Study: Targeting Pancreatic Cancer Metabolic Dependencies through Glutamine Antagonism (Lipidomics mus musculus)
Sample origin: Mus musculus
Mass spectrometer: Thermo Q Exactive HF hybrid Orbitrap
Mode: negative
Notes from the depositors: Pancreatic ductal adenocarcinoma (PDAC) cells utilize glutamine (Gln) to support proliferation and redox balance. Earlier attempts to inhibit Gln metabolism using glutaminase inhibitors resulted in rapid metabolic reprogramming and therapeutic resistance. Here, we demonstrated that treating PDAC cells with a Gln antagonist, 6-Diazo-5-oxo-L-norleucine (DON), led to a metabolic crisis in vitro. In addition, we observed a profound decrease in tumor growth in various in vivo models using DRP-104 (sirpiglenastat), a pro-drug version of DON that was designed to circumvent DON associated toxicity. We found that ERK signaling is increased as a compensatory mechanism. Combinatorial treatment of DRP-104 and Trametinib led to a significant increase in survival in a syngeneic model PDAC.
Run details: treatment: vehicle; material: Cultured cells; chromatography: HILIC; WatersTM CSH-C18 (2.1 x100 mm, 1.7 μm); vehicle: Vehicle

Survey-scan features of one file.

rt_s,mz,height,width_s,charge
833,465.2029,1.3e4,32,-
833,505.1720,1.3e4,16,-
833,363.2516,1.1e4,12,-
834,358.1510,7.0e4,18,-
834,352.2128,6.1e4,14,-
834,508.3740,5.5e4,9,-
834,853.6157,5.4e4,9,-
834,672.4157,5.3e4,25,1
834,564.3442,4.9e4,41,1
834,403.3067,4.4e4,66,-
834,616.5423,3.6e4,34,-
834,533.4062,3.6e4,16,-
834,407.2833,2.5e4,15,-
834,413.2221,2.2e4,53,-
834,365.2330,1.9e4,42,-
834,570.3474,1.8e4,34,-
834,739.4436,1.7e4,44,-
834,389.2908,1.6e4,18,-
834,519.3902,1.5e4,17,-
834,686.4315,1.4e4,15,-
834,505.5768,1.1e4,31,-
834,695.3128,1.0e4,44,-
834,659.4027,9.6e3,40,-
834,435.3319,9.4e3,31,-
837,950.6108,7.1e4,12,-
837,468.3148,6.9e4,60,1
837,802.5631,6.5e4,7,1
837,1040.8270,6.4e4,7,1
837,440.2835,5.7e4,64,1
837,936.5955,3.5e4,9,-
837,373.0450,2.6e4,49,-
837,845.0335,2.4e4,7,-
837,494.2215,2.4e4,15,-
837,630.3688,2.1e4,25,-
837,614.3914,1.7e4,22,-
837,725.5140,1.5e4,13,-
837,537.3647,1.5e4,34,-
837,655.3923,1.5e4,16,-
837,702.4081,1.3e4,28,-
837,412.2164,1.2e4,48,-
837,726.4812,1.2e4,51,-
837,391.1510,1.0e4,94,-
837,528.4266,8.6e3,31,-
838,875.6023,6.7e4,14,-
838,351.2515,6.5e4,60,1
838,844.1703,6.4e4,7,-
838,1068.8576,6.0e4,7,1
838,624.4930,5.9e4,4,-
838,823.5635,5.7e4,4,-
838,878.6278,4.8e4,13,-
838,910.6168,4.8e4,17,1
838,898.5803,3.9e4,4,-
838,882.5538,3.7e4,7,-
838,902.5231,3.6e4,7,-
838,980.5827,3.5e4,6,-
838,880.6085,2.9e4,9,1
838,697.4385,1.7e4,15,-
838,613.3965,1.6e4,17,-
840,872.6013,7.1e4,6,1
840,659.5473,3.4e4,21,1
840,1076.6014,2.4e4,6,-
840,447.0639,1.8e4,93,-
840,535.3854,1.7e4,15,-
840,700.4474,1.6e4,19,-
840,477.3435,1.4e4,24,-
840,383.1746,1.3e4,53,-
840,418.3256,1.2e4,9,-
840,696.4273,1.1e4,18,-
841,915.5975,6.2e4,6,-
841,783.5360,3.5e4,6,-
841,727.5289,3.2e4,8,-
841,922.6163,2.4e4,5,-
841,783.5164,2.2e4,8,-
841,523.2562,1.2e4,20,-
841,387.0262,1.0e4,6,-
843,898.6165,3.3e4,5,-
843,501.2422,1.7e4,22,-
843,960.6527,1.5e4,6,-
843,366.9934,1.3e4,24,-
843,448.9965,1.3e4,19,-
843,561.4867,9.0e3,41,-
844,853.6161,4.4e4,12,-
844,807.5374,1.7e4,7,-
844,529.2733,1.2e4,15,-
846,754.5388,1.8e4,15,-
846,864.6338,1.8e4,7,-
846,938.6114,1.7e4,15,-
846,484.3303,8.9e3,13,-
847,774.4827,6.2e4,6,-
847,880.5306,5.4e4,6,1
847,784.5112,4.8e4,6,1
847,779.5196,3.9e4,6,1
847,789.5852,3.4e4,4,-
847,867.6601,3.1e4,12,1
847,904.6654,3.1e4,7,1
847,445.2214,1.2e4,17,-
847,649.3739,1.0e4,35,-
847,426.9821,9.1e3,11,-
849,762.5451,6.2e4,6,-
849,622.5418,4.5e4,6,-
849,924.5289,4.2e4,4,-
849,826.4960,3.8e4,4,-
849,830.5393,3.7e4,7,-
849,598.4977,3.7e4,6,-
849,649.5050,3.6e4,6,1
849,586.3270,2.1e4,11,-
849,709.5308,2.0e4,8,-
849,472.2402,1.9e4,16,-
849,753.5469,1.4e4,13,-
849,509.1471,1.3e4,51,-
849,466.3023,1.3e4,19,-
849,658.3671,1.2e4,60,-
849,650.3685,9.9e3,20,-
849,559.3080,9.4e3,8,-
849,606.3243,9.3e3,10,-
849,657.5865,7.7e3,10,-
849,397.1079,7.0e3,12,-
850,805.5360,6.9e4,6,-
850,675.3903,5.5e4,23,1
850,729.6259,4.7e4,60,-
850,892.5307,4.6e4,9,1
850,835.5302,4.4e4,6,-
850,900.5294,4.0e4,6,-
850,882.5016,2.9e4,6,1
850,988.5488,2.3e4,6,-
850,561.3034,1.7e4,17,-
850,974.5337,1.5e4,6,-
850,1048.7958,1.5e4,6,1
850,494.3592,1.3e4,40,-
850,700.4137,1.3e4,17,-
850,634.3459,1.3e4,14,-
850,773.5347,1.1e4,10,-
850,797.5926,1.0e4,11,-
852,762.5664,7.0e4,7,1
852,481.3306,6.4e4,118,-
852,858.5851,5.9e4,7,-
852,808.5471,3.9e4,7,1
852,864.6131,1.9e4,7,-
852,843.6592,1.8e4,5,-
852,379.2521,1.5e4,67,-
852,358.9948,1.4e4,19,-
852,960.6317,1.4e4,8,-
852,794.5320,1.1e4,14,-
853,806.5929,6.7e4,5,-
853,447.2703,4.0e4,23,-
853,441.2534,2.1e4,49,-
853,854.5836,1.4e4,13,-
853,440.9981,1.2e4,7,-
853,455.0138,9.7e3,7,-
853,720.4112,8.5e3,15,-
853,790.4797,6.7e3,10,-
855,695.5042,4.0e4,6,-
855,433.2546,2.9e4,25,-
855,896.6011,2.7e4,15,-
855,515.2576,1.8e4,31,-
855,883.6225,1.2e4,15,-
855,992.6195,1.1e4,9,-
855,450.2449,1.1e4,17,-
855,387.0262,1.0e4,9,-
856,779.5565,6.1e4,6,1
856,840.6131,5.9e4,8,1
856,917.6135,5.8e4,7,1
856,966.6041,4.2e4,6,-
856,936.6325,4.1e4,7,1
856,952.5881,4.0e4,6,-
856,619.5533,3.6e4,6,-
856,535.5207,2.8e4,7,-
856,894.6239,2.7e4,6,-
856,1026.8478,1.8e4,15,-
856,840.5422,1.5e4,6,-
856,939.6115,1.2e4,6,-
856,532.9254,7.4e3,8,-
857,764.5609,6.9e4,7,1
857,952.6265,3.5e4,6,1
857,887.5761,3.0e4,6,1
857,539.3373,1.2e4,31,-
857,1109.7042,1.1e4,10,-
857,621.4736,1.0e4,11,-
859,806.5330,6.9e4,9,-
859,814.5974,6.8e4,10,1
859,910.6164,6.4e4,12,1
859,914.6117,5.1e4,7,-
859,942.6036,3.7e4,6,-
859,835.5839,2.7e4,4,-
859,838.5591,2.7e4,7,-
859,611.4896,2.7e4,7,-
859,897.6036,1.6e4,9,-
859,374.3276,1.1e4,293,-
859,360.1874,1.1e4,17,-
860,1135.7198,3.9e4,12,1
860,868.6081,3.1e4,6,-
860,686.4317,1.1e4,16,-
860,595.3712,1.0e4,31,-
860,651.9129,7.4e3,12,-
862,971.5947,3.2e4,8,-
862,463.3460,3.0e4,50,-
862,700.4468,1.2e4,9,-
862,554.3705,1.1e4,42,-
862,465.1699,9.5e3,14,-
863,1028.8635,5.8e4,6,1
